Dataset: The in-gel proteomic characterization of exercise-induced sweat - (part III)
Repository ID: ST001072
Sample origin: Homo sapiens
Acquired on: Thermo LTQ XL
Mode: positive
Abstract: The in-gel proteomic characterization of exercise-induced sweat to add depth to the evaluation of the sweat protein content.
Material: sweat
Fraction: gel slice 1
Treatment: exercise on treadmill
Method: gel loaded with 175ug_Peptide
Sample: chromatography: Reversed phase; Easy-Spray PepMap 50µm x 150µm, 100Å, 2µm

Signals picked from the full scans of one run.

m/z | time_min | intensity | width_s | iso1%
787.751 | 13.02 | 7.6e3 | 54 | -
890.782 | 13.02 | 7.6e3 | 72 | -
1026.759 | 13.02 | 6.2e3 | 65 | -
1088.710 | 13.02 | 6.0e3 | 19 | -
1244.687 | 13.02 | 5.3e3 | 24 | -
567.835 | 13.05 | 5.9e3 | 14 | -
442.908 | 13.05 | 5.7e3 | 15 | -
1200.601 | 13.05 | 5.0e3 | 24 | -
1080.756 | 13.05 | 4.2e3 | 16 | -
1234.732 | 13.07 | 1.7e4 | 77 | -
660.877 | 13.07 | 7.6e3 | 54 | -
984.772 | 13.07 | 6.8e3 | 67 | -
722.852 | 13.07 | 6.3e3 | 26 | -
1014.724 | 13.07 | 4.9e3 | 46 | -
591.807 | 13.07 | 4.3e3 | 15 | -
842.779 | 13.13 | 1.5e4 | 26 | -
373.900 | 13.13 | 7.0e3 | 106 | -
875.746 | 13.13 | 6.7e3 | 27 | -
881.764 | 13.13 | 6.5e3 | 108 | -
764.763 | 13.16 | 7.0e3 | 26 | -
674.853 | 13.16 | 6.0e3 | 17 | -
1047.760 | 13.19 | 4.9e3 | 22 | -
748.790 | 13.22 | 1.4e4 | 84 | -
830.784 | 13.22 | 5.3e3 | 37 | -
354.896 | 13.22 | 4.0e3 | 21 | -
704.802 | 13.25 | 5.8e3 | 40 | -
452.882 | 13.25 | 5.4e3 | 39 | -
594.927 | 13.25 | 5.1e3 | 27 | -
1163.669 | 13.28 | 9.5e3 | 31 | -
942.724 | 13.28 | 4.5e3 | 25 | -
838.782 | 13.31 | 5.9e3 | 43 | -
823.765 | 13.33 | 9.9e3 | 118 | -
828.838 | 13.33 | 8.2e3 | 23 | -
725.869 | 13.33 | 5.8e3 | 16 | -
892.780 | 13.33 | 4.5e3 | 26 | -
917.802 | 13.37 | 6.6e3 | 27 | -
761.761 | 13.37 | 6.4e3 | 27 | -
904.756 | 13.37 | 6.3e3 | 15 | -
974.816 | 13.44 | 5.7e3 | 24 | -
709.817 | 13.44 | 5.5e3 | 43 | -
568.871 | 13.44 | 4.3e3 | 20 | -
639.833 | 13.50 | 6.6e3 | 18 | -
429.090 | 13.53 | 7.0e3 | 22 | -
619.806 | 13.53 | 6.6e3 | 31 | -
1179.643 | 13.53 | 6.2e3 | 18 | -
591.808 | 13.53 | 5.1e3 | 16 | -
1521.827 | 13.55 | 6.9e3 | 15 | -
727.783 | 13.55 | 6.8e3 | 30 | -
862.764 | 13.55 | 5.9e3 | 37 | -
1147.693 | 13.55 | 4.8e3 | 18 | -
907.691 | 13.58 | 6.3e3 | 39 | -
1036.712 | 13.59 | 9.1e3 | 13 | -
1027.694 | 13.59 | 8.2e3 | 48 | -
535.850 | 13.59 | 6.1e3 | 57 | -
1150.699 | 13.61 | 7.5e3 | 11 | -
878.720 | 13.61 | 6.5e3 | 11 | -
373.900 | 13.61 | 5.3e3 | 38 | -
832.762 | 13.61 | 4.7e3 | 33 | -
588.839 | 13.63 | 6.0e3 | 11 | -
775.808 | 13.63 | 5.7e3 | 9 | -
886.759 | 13.63 | 5.6e3 | 11 | -
360.029 | 13.63 | 4.1e3 | 10 | -
738.770 | 13.66 | 5.9e3 | 8 | -
698.830 | 13.66 | 4.2e3 | 11 | -
553.855 | 13.70 | 7.5e3 | 72 | -
833.768 | 13.70 | 7.3e3 | 10 | -
1011.720 | 13.70 | 4.6e3 | 11 | -
582.803 | 13.73 | 4.9e3 | 18 | -
716.798 | 13.73 | 4.5e3 | 11 | -
392.909 | 13.77 | 9.2e3 | 117 | -
770.780 | 13.77 | 5.3e3 | 15 | -
1172.696 | 13.77 | 3.7e3 | 12 | -
454.902 | 13.79 | 6.1e3 | 13 | -
959.741 | 13.79 | 5.7e3 | 30 | -
897.736 | 13.80 | 7.5e3 | 23 | -
682.922 | 13.80 | 4.4e3 | 35 | -
421.004 | 13.82 | 7.2e3 | 17 | -
852.809 | 13.82 | 4.9e3 | 8 | -
356.071 | 13.87 | 6.3e3 | 11 | -
360.029 | 13.87 | 4.3e3 | 12 | -
617.812 | 13.87 | 4.0e3 | 7 | -
591.806 | 13.89 | 6.3e3 | 13 | -
881.764 | 13.89 | 5.9e3 | 16 | -
1163.669 | 13.91 | 6.8e3 | 20 | -
394.905 | 13.94 | 1.0e4 | 5 | -
859.781 | 13.94 | 5.7e3 | 12 | -
1020.743 | 13.94 | 5.1e3 | 18 | -
639.834 | 13.94 | 5.1e3 | 10 | -
700.826 | 13.96 | 5.9e3 | 19 | -
588.839 | 13.96 | 5.8e3 | 16 | -
517.845 | 13.96 | 4.1e3 | 15 | -
634.804 | 13.98 | 4.4e3 | 11 | -
761.760 | 14.00 | 1.0e4 | 36 | -
781.826 | 14.00 | 7.6e3 | 16 | -
860.789 | 14.00 | 6.3e3 | 30 | -
875.745 | 14.00 | 6.2e3 | 8 | -
524.902 | 14.00 | 6.1e3 | 29 | -
696.788 | 14.02 | 5.8e3 | 8 | -
920.729 | 14.02 | 4.2e3 | 9 | -
984.771 | 14.05 | 6.1e3 | 23 | -
